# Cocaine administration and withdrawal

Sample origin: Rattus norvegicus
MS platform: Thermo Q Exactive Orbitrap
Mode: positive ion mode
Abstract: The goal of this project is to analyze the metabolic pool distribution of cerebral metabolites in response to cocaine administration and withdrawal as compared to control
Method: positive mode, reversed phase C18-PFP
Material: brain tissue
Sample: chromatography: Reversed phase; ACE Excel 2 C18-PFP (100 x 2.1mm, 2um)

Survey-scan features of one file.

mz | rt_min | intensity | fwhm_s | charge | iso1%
850.7 | 5.84 | 3.1e4 | 4 | - | -
193.1 | 5.84 | 3.0e4 | 6 | - | -
712.5 | 5.84 | 3.0e4 | 5 | - | -
696.5 | 5.84 | 2.9e4 | 6 | - | -
908.4 | 5.84 | 2.9e4 | 5 | - | -
413.3 | 5.84 | 1.2e5 | 2 | - | -
621.3 | 5.84 | 1.2e5 | 2 | 1 | 42
167.1 | 5.84 | 1.1e5 | 21 | - | -
919.4 | 5.84 | 7.9e4 | 3 | 1 | 69
690.1 | 5.84 | 6.5e4 | 17 | - | -
603.5 | 5.84 | 5.8e4 | 3 | - | -
615.5 | 5.84 | 5.4e4 | 5 | - | -
623.3 | 5.84 | 5.2e4 | 3 | 1 | 60
906.0 | 5.84 | 4.2e4 | 5 | - | -
881.9 | 5.84 | 4.0e4 | 4 | - | -
698.6 | 5.84 | 3.8e4 | 7 | - | -
604.5 | 5.84 | 3.8e4 | 4 | - | -
401.2 | 5.84 | 3.8e4 | 4 | - | -
407.4 | 5.84 | 3.7e4 | 5 | - | -
695.5 | 5.84 | 3.6e4 | 5 | - | -
703.6 | 5.84 | 3.4e4 | 4 | - | -
885.2 | 5.84 | 3.3e4 | 3 | 1 | 60
192.3 | 5.84 | 3.1e4 | 17 | - | -
900.7 | 5.84 | 3.0e4 | 4 | - | -
492.4 | 5.84 | 3.0e4 | 6 | - | -
925.6 | 5.84 | 3.0e4 | 5 | 1 | 76
400.3 | 5.84 | 3.0e4 | 8 | - | -
369.4 | 5.85 | 1.1e5 | 5 | - | -
387.4 | 5.85 | 6.2e4 | 4 | - | -
618.6 | 5.85 | 5.5e4 | 3 | - | -
390.3 | 5.85 | 4.4e4 | 4 | - | -
368.3 | 5.85 | 4.0e4 | 4 | - | -
613.5 | 5.85 | 3.8e4 | 9 | - | -
689.2 | 5.85 | 3.5e4 | 3 | - | -
864.5 | 5.85 | 3.4e4 | 2 | - | -
733.5 | 5.85 | 3.3e4 | 4 | 1 | 66
887.5 | 5.85 | 3.3e4 | 5 | - | -
971.3 | 5.85 | 3.2e4 | 2 | 1 | 89
393.4 | 5.86 | 7.1e4 | 4 | 1 | 34
888.5 | 5.86 | 4.2e4 | 7 | 1 | 48
914.9 | 5.90 | 3.4e4 | 2 | - | -
884.5 | 5.91 | 5.5e4 | 2 | - | -
882.4 | 5.92 | 4.9e4 | 4 | - | -
999.5 | 5.93 | 3.9e4 | 4 | - | -
888.5 | 5.93 | 3.9e4 | 4 | - | -
887.9 | 5.93 | 3.8e4 | 3 | - | -
947.2 | 5.93 | 3.6e4 | 3 | - | -
453.3 | 5.94 | 1.1e5 | 5 | - | -
826.4 | 5.94 | 1.1e5 | 3 | - | -
265.0 | 5.94 | 1.0e5 | 3 | 1 | 16
611.5 | 5.94 | 9.2e4 | 3 | - | -
153.2 | 5.94 | 8.2e4 | 3 | - | -
612.2 | 5.94 | 7.8e4 | 3 | - | -
818.3 | 5.94 | 5.7e4 | 5 | - | -
799.3 | 5.94 | 4.2e4 | 3 | - | -
922.3 | 5.94 | 3.6e4 | 1 | - | -
904.2 | 5.94 | 3.5e4 | 3 | - | -
858.4 | 5.94 | 3.0e4 | 2 | - | -
510.1 | 5.94 | 3.0e4 | 5 | - | -
495.9 | 5.95 | 1.1e5 | 4 | - | -
438.5 | 5.95 | 1.0e5 | 3 | - | -
439.3 | 5.95 | 9.6e4 | 3 | - | -
801.5 | 5.95 | 7.1e4 | 4 | - | -
459.3 | 5.95 | 6.2e4 | 3 | - | -
891.1 | 5.95 | 4.9e4 | 3 | 1 | 78
605.2 | 5.95 | 4.7e4 | 2 | - | -
429.6 | 5.95 | 4.5e4 | 3 | - | -
467.2 | 5.95 | 4.4e4 | 5 | - | -
483.8 | 5.95 | 4.3e4 | 4 | - | -
905.9 | 5.95 | 3.7e4 | 3 | 1 | 62
873.9 | 5.95 | 3.5e4 | 2 | - | -
831.8 | 5.95 | 3.3e4 | 2 | - | -
530.8 | 5.95 | 3.3e4 | 6 | - | -
635.6 | 5.95 | 3.1e4 | 2 | - | -
185.2 | 5.96 | 9.9e4 | 6 | - | -
440.1 | 5.96 | 8.2e4 | 4 | - | -
495.2 | 5.96 | 7.6e4 | 5 | - | -
883.1 | 5.96 | 5.9e4 | 2 | - | -
422.2 | 5.96 | 5.6e4 | 2 | 1 | 33
625.1 | 5.96 | 5.6e4 | 2 | 1 | 40
681.1 | 5.96 | 5.2e4 | 3 | 1 | 49
673.9 | 5.96 | 4.4e4 | 4 | - | -
508.2 | 5.96 | 4.0e4 | 5 | - | -
874.5 | 5.96 | 3.9e4 | 3 | - | -
437.8 | 5.96 | 3.6e4 | 3 | - | -
890.0 | 5.96 | 3.4e4 | 5 | - | -
509.4 | 5.96 | 3.2e4 | 2 | - | -
485.0 | 5.96 | 3.2e4 | 4 | - | -
525.9 | 5.96 | 3.1e4 | 5 | - | -
976.9 | 5.96 | 3.0e4 | 3 | - | -
409.3 | 5.96 | 7.4e4 | 6 | - | -
528.4 | 5.96 | 7.4e4 | 5 | 1 | 53
681.7 | 5.96 | 3.3e4 | 3 | - | -
591.3 | 5.96 | 3.3e4 | 19 | - | -
484.2 | 5.96 | 3.2e4 | 4 | - | -
511.2 | 5.96 | 2.9e4 | 4 | - | -
623.2 | 5.97 | 8.3e4 | 2 | - | -
426.3 | 5.97 | 6.2e4 | 7 | - | -
496.9 | 5.97 | 5.1e4 | 4 | - | -
505.2 | 5.98 | 7.2e4 | 4 | 1 | 52
624.4 | 5.98 | 6.6e4 | 4 | - | -
522.3 | 5.98 | 6.1e4 | 8 | - | -
427.2 | 5.98 | 4.0e4 | 7 | - | -
503.2 | 5.98 | 9.7e4 | 3 | 1 | 31
450.2 | 5.98 | 3.9e4 | 6 | - | -
507.4 | 5.99 | 5.7e4 | 3 | - | -
288.8 | 6.00 | 8.1e4 | 3 | - | -
203.0 | 6.00 | 7.0e4 | 8 | - | -
302.9 | 6.00 | 4.4e4 | 4 | - | -
258.9 | 6.00 | 3.6e4 | 6 | - | -
315.9 | 6.00 | 3.3e4 | 5 | - | -
388.1 | 6.00 | 3.2e4 | 6 | - | -
436.2 | 6.00 | 3.0e4 | 3 | - | -
272.2 | 6.00 | 3.0e4 | 8 | - | -
254.7 | 6.02 | 7.0e4 | 6 | - | -
274.1 | 6.02 | 6.1e4 | 12 | - | -
424.5 | 6.02 | 4.5e4 | 4 | - | -
299.0 | 6.02 | 3.3e4 | 4 | - | -
229.0 | 6.02 | 3.3e4 | 6 | - | -
370.7 | 6.02 | 3.2e4 | 4 | - | -
534.4 | 6.02 | 3.2e4 | 2 | - | -
532.2 | 6.02 | 3.1e4 | 2 | - | -
311.9 | 6.02 | 3.0e4 | 5 | - | -
227.0 | 6.02 | 3.0e4 | 24 | - | -
384.2 | 6.02 | 2.9e4 | 4 | - | -
334.7 | 6.02 | 1.1e5 | 3 | - | -
200.1 | 6.02 | 9.8e4 | 4 | - | -
256.1 | 6.02 | 9.5e4 | 2 | - | -
287.8 | 6.02 | 8.5e4 | 4 | - | -
410.0 | 6.02 | 7.1e4 | 2 | - | -
312.9 | 6.02 | 6.8e4 | 4 | - | -
273.0 | 6.02 | 6.5e4 | 5 | - | -
286.3 | 6.02 | 6.1e4 | 5 | - | -
314.8 | 6.02 | 6.1e4 | 4 | - | -
271.0 | 6.02 | 5.2e4 | 8 | - | -
663.5 | 6.02 | 4.9e4 | 3 | - | -
567.6 | 6.02 | 4.5e4 | 2 | - | -
242.3 | 6.02 | 4.5e4 | 5 | - | -
260.9 | 6.02 | 4.4e4 | 4 | - | -
577.0 | 6.02 | 4.1e4 | 3 | - | -
223.1 | 6.02 | 4.0e4 | 9 | - | -
430.5 | 6.02 | 3.9e4 | 3 | - | -
552.4 | 6.02 | 3.8e4 | 2 | - | -
191.1 | 6.02 | 3.7e4 | 5 | - | -
296.2 | 6.02 | 3.6e4 | 5 | - | -
669.3 | 6.02 | 3.5e4 | 7 | - | -
179.1 | 6.02 | 3.5e4 | 4 | - | -
390.9 | 6.02 | 3.4e4 | 4 | - | -
316.8 | 6.02 | 3.4e4 | 5 | - | -
249.0 | 6.02 | 3.3e4 | 4 | - | -
318.8 | 6.02 | 3.2e4 | 12 | - | -
322.8 | 6.02 | 3.2e4 | 6 | - | -
533.5 | 6.02 | 3.0e4 | 4 | - | -
468.2 | 6.02 | 3.0e4 | 7 | - | -
304.9 | 6.02 | 3.0e4 | 5 | - | -
428.4 | 6.02 | 3.0e4 | 6 | - | -
625.7 | 6.02 | 2.9e4 | 2 | - | -
274.7 | 6.03 | 1.2e5 | 2 | 1 | 22
313.9 | 6.03 | 1.0e5 | 3 | - | -
262.8 | 6.03 | 9.7e4 | 2 | 1 | 14
101.2 | 6.03 | 8.8e4 | 18 | - | -
409.0 | 6.03 | 6.9e4 | 4 | - | -
202.0 | 6.03 | 5.2e4 | 6 | - | -
192.8 | 6.03 | 4.9e4 | 2 | - | -
273.3 | 6.03 | 4.5e4 | 4 | - | -
230.9 | 6.03 | 4.3e4 | 4 | - | -
95.7 | 6.03 | 3.8e4 | 4 | - | -
286.9 | 6.03 | 3.7e4 | 8 | - | -
284.9 | 6.03 | 3.3e4 | 8 | - | -
228.3 | 6.03 | 3.2e4 | 3 | - | -
302.0 | 6.03 | 3.2e4 | 6 | - | -
192.0 | 6.03 | 3.1e4 | 49 | - | -
243.0 | 6.04 | 5.7e4 | 4 | - | -
439.4 | 6.04 | 3.9e4 | 2 | - | -
262.2 | 6.04 | 3.8e4 | 7 | - | -
628.2 | 6.04 | 3.5e4 | 8 | 1 | 50
320.8 | 6.04 | 3.4e4 | 7 | - | -
356.2 | 6.04 | 3.2e4 | 5 | - | -
309.0 | 6.04 | 3.1e4 | 3 | - | -
317.9 | 6.04 | 3.0e4 | 9 | - | -
872.5 | 6.04 | 5.4e4 | 15 | - | -
667.5 | 6.04 | 4.9e4 | 4 | - | -
312.4 | 6.04 | 4.1e4 | 4 | - | -
663.0 | 6.04 | 3.0e4 | 3 | - | -
410.3 | 6.06 | 6.5e4 | 5 | - | -
665.2 | 6.06 | 3.9e4 | 14 | - | -
413.9 | 6.06 | 3.5e4 | 7 | - | -
537.3 | 6.06 | 3.5e4 | 10 | - | -
412.1 | 6.06 | 5.4e4 | 6 | - | -
566.6 | 6.06 | 3.6e4 | 5 | - | -
714.3 | 6.06 | 3.3e4 | 6 | - | -
268.1 | 6.07 | 5.7e4 | 3 | - | -
689.4 | 6.07 | 5.4e4 | 14 | - | -
564.4 | 6.07 | 4.3e4 | 6 | - | -
568.4 | 6.07 | 3.4e4 | 7 | - | -
570.4 | 6.07 | 2.9e4 | 7 | - | -
412.9 | 6.08 | 7.5e4 | 4 | - | -
698.2 | 6.08 | 5.3e4 | 11 | 1 | 54
450.3 | 6.08 | 4.4e4 | 8 | - | -
688.2 | 6.08 | 3.4e4 | 5 | - | -
404.2 | 6.08 | 3.4e4 | 9 | - | -
654.3 | 6.08 | 3.2e4 | 14 | - | -
600.4 | 6.08 | 3.0e4 | 10 | - | -
403.0 | 6.08 | 2.9e4 | 4 | - | -
521.8 | 6.08 | 2.9e4 | 3 | - | -
592.4 | 6.08 | 2.9e4 | 11 | - | -
589.4 | 6.08 | 2.8e4 | 7 | - | -
410.9 | 6.09 | 1.2e5 | 4 | - | -
610.3 | 6.09 | 8.9e4 | 16 | - | -
636.2 | 6.09 | 8.7e4 | 12 | - | -
666.2 | 6.09 | 7.8e4 | 17 | - | -
638.3 | 6.09 | 7.1e4 | 9 | 1 | 56
642.1 | 6.09 | 6.9e4 | 9 | 1 | 49
104.3 | 6.09 | 6.8e4 | 4 | - | -
641.4 | 6.09 | 6.7e4 | 5 | - | -
607.6 | 6.09 | 6.3e4 | 12 | - | -
663.5 | 6.09 | 6.2e4 | 4 | - | -
894.5 | 6.09 | 5.6e4 | 12 | 1 | 68
414.9 | 6.09 | 5.4e4 | 4 | 1 | 45
869.8 | 6.09 | 5.4e4 | 4 | - | -
414.1 | 6.09 | 5.1e4 | 4 | - | -
393.2 | 6.09 | 4.5e4 | 3 | - | -
896.5 | 6.09 | 4.2e4 | 14 | 1 | 68
567.3 | 6.09 | 3.4e4 | 5 | - | -
489.3 | 6.09 | 3.3e4 | 3 | - | -
680.0 | 6.09 | 3.1e4 | 4 | 1 | 49
576.4 | 6.09 | 3.0e4 | 4 | - | -
494.8 | 6.09 | 2.9e4 | 6 | - | -
690.1 | 6.09 | 1.2e5 | 12 | 1 | 58
288.3 | 6.09 | 8.3e4 | 2 | - | -
637.3 | 6.09 | 7.4e4 | 7 | - | -
921.5 | 6.09 | 4.9e4 | 13 | 1 | 57
662.7 | 6.09 | 3.8e4 | 3 | - | -
436.6 | 6.09 | 3.6e4 | 4 | - | -
635.6 | 6.09 | 3.6e4 | 7 | - | -
846.5 | 6.09 | 3.5e4 | 3 | - | -
405.0 | 6.09 | 3.4e4 | 3 | - | -
520.0 | 6.09 | 3.4e4 | 3 | - | -
643.1 | 6.09 | 3.3e4 | 11 | - | -
595.4 | 6.09 | 3.3e4 | 8 | - | -
687.4 | 6.09 | 3.1e4 | 13 | - | -
686.2 | 6.09 | 3.0e4 | 12 | - | -
598.3 | 6.09 | 2.9e4 | 10 | - | -
903.5 | 6.09 | 2.9e4 | 4 | 1 | 59
844.4 | 6.10 | 9.9e4 | 14 | - | -
301.1 | 6.10 | 4.1e4 | 4 | - | -
697.3 | 6.10 | 3.6e4 | 6 | - | -
765.6 | 6.11 | 3.2e4 | 7 | - | -
339.4 | 6.12 | 3.7e4 | 4 | - | -
338.4 | 6.12 | 9.4e4 | 3 | - | -
667.2 | 6.12 | 6.0e4 | 11 | - | -
845.4 | 6.12 | 5.4e4 | 15 | - | -
639.5 | 6.12 | 5.1e4 | 5 | - | -
684.1 | 6.12 | 3.3e4 | 11 | 1 | 69
96.1 | 6.13 | 6.9e4 | 5 | - | -
640.4 | 6.13 | 4.2e4 | 4 | - | -
929.3 | 6.13 | 3.6e4 | 4 | - | -
603.5 | 6.13 | 3.1e4 | 13 | - | -
700.2 | 6.15 | 6.2e4 | 5 | - | -
287.6 | 6.15 | 4.5e4 | 3 | - | -
614.3 | 6.15 | 3.3e4 | 8 | - | -
738.4 | 6.15 | 2.9e4 | 14 | - | -
668.1 | 6.15 | 8.6e4 | 11 | - | -
282.0 | 6.15 | 5.5e4 | 3 | - | -
640.1 | 6.16 | 7.3e4 | 12 | 1 | 67
664.2 | 6.16 | 6.7e4 | 13 | - | -
423.1 | 6.16 | 6.3e4 | 4 | - | -
104.3 | 6.16 | 5.8e4 | 6 | - | -
288.0 | 6.16 | 4.8e4 | 9 | - | -
218.1 | 6.16 | 4.4e4 | 20 | - | -
300.8 | 6.16 | 3.9e4 | 10 | - | -
730.1 | 6.16 | 3.5e4 | 8 | - | -
388.2 | 6.16 | 2.9e4 | 9 | - | -
234.0 | 6.17 | 5.5e4 | 15 | - | -
376.1 | 6.17 | 3.6e4 | 16 | - | -
369.4 | 6.19 | 8.4e4 | 14 | - | -
254.8 | 6.20 | 7.0e4 | 10 | - | -
864.8 | 6.20 | 3.1e4 | 6 | - | -
155.1 | 6.21 | 1.2e5 | 10 | - | -
609.4 | 6.21 | 9.2e4 | 16 | - | -
606.3 | 6.21 | 5.8e4 | 12 | - | -
714.2 | 6.21 | 5.0e4 | 10 | - | -
313.1 | 6.21 | 4.5e4 | 3 | - | -
602.4 | 6.21 | 4.5e4 | 12 | - | -
669.1 | 6.21 | 4.3e4 | 11 | 1 | 59
141.2 | 6.22 | 8.5e4 | 9 | - | -
251.1 | 6.22 | 8.4e4 | 16 | - | -
630.2 | 6.22 | 3.8e4 | 3 | - | -
297.1 | 6.22 | 3.8e4 | 10 | - | -
237.1 | 6.22 | 3.5e4 | 18 | - | -
233.1 | 6.22 | 3.4e4 | 19 | - | -
600.1 | 6.22 | 3.3e4 | 4 | - | -
300.2 | 6.23 | 7.6e4 | 16 | - | -
920.5 | 6.23 | 6.5e4 | 13 | - | -
370.4 | 6.23 | 4.0e4 | 14 | - | -
254.2 | 6.23 | 4.0e4 | 3 | - | -
423.2 | 6.24 | 6.9e4 | 3 | - | -
266.0 | 6.24 | 3.3e4 | 7 | - | -
267.1 | 6.24 | 2.9e4 | 17 | - | -
279.0 | 6.24 | 4.8e4 | 8 | - | -
211.9 | 6.25 | 7.0e4 | 3 | - | -
253.1 | 6.25 | 3.3e4 | 21 | - | -
282.9 | 6.26 | 5.0e4 | 4 | - | -
326.7 | 6.26 | 4.9e4 | 4 | - | -
286.6 | 6.26 | 3.8e4 | 5 | - | -
306.9 | 6.26 | 3.8e4 | 3 | - | -
290.9 | 6.26 | 3.6e4 | 4 | - | -
318.8 | 6.26 | 3.5e4 | 5 | - | -
339.8 | 6.26 | 2.8e4 | 4 | - | -
198.2 | 6.26 | 1.3e5 | 3 | - | -
174.1 | 6.26 | 8.0e4 | 4 | - | -
303.9 | 6.26 | 3.8e4 | 4 | - | -
184.1 | 6.26 | 3.8e4 | 18 | - | -
306.0 | 6.26 | 3.1e4 | 16 | - | -
204.0 | 6.27 | 5.6e4 | 3 | - | -
220.1 | 6.27 | 4.8e4 | 11 | - | -
299.9 | 6.27 | 4.2e4 | 9 | - | -
216.2 | 6.27 | 3.8e4 | 15 | - | -
221.1 | 6.27 | 3.3e4 | 24 | - | -
310.9 | 6.27 | 3.0e4 | 15 | - | -
286.0 | 6.28 | 3.3e4 | 13 | - | -
293.0 | 6.28 | 3.0e4 | 14 | - | -
302.8 | 6.28 | 2.9e4 | 4 | - | -
290.0 | 6.28 | 2.8e4 | 14 | - | -
295.8 | 6.29 | 5.3e4 | 11 | - | -
123.2 | 6.29 | 3.7e4 | 12 | - | -
281.1 | 6.29 | 3.7e4 | 17 | - | -
297.8 | 6.29 | 3.6e4 | 6 | - | -
252.1 | 6.29 | 3.3e4 | 10 | - | -
128.2 | 6.29 | 2.9e4 | 19 | - | -
224.0 | 6.29 | 5.4e4 | 27 | - | -
308.9 | 6.29 | 3.7e4 | 8 | - | -
279.9 | 6.29 | 3.0e4 | 12 | - | -
295.0 | 6.30 | 9.9e4 | 4 | - | -
95.4 | 6.34 | 9.0e4 | 5 | - | -
193.2 | 6.35 | 4.3e4 | 32 | - | -
309.8 | 6.43 | 2.9e4 | 24 | - | -
210.8 | 6.54 | 8.0e4 | 24 | - | -
179.1 | 6.60 | 4.8e4 | 41 | - | -
151.1 | 6.72 | 9.3e4 | 34 | - | -
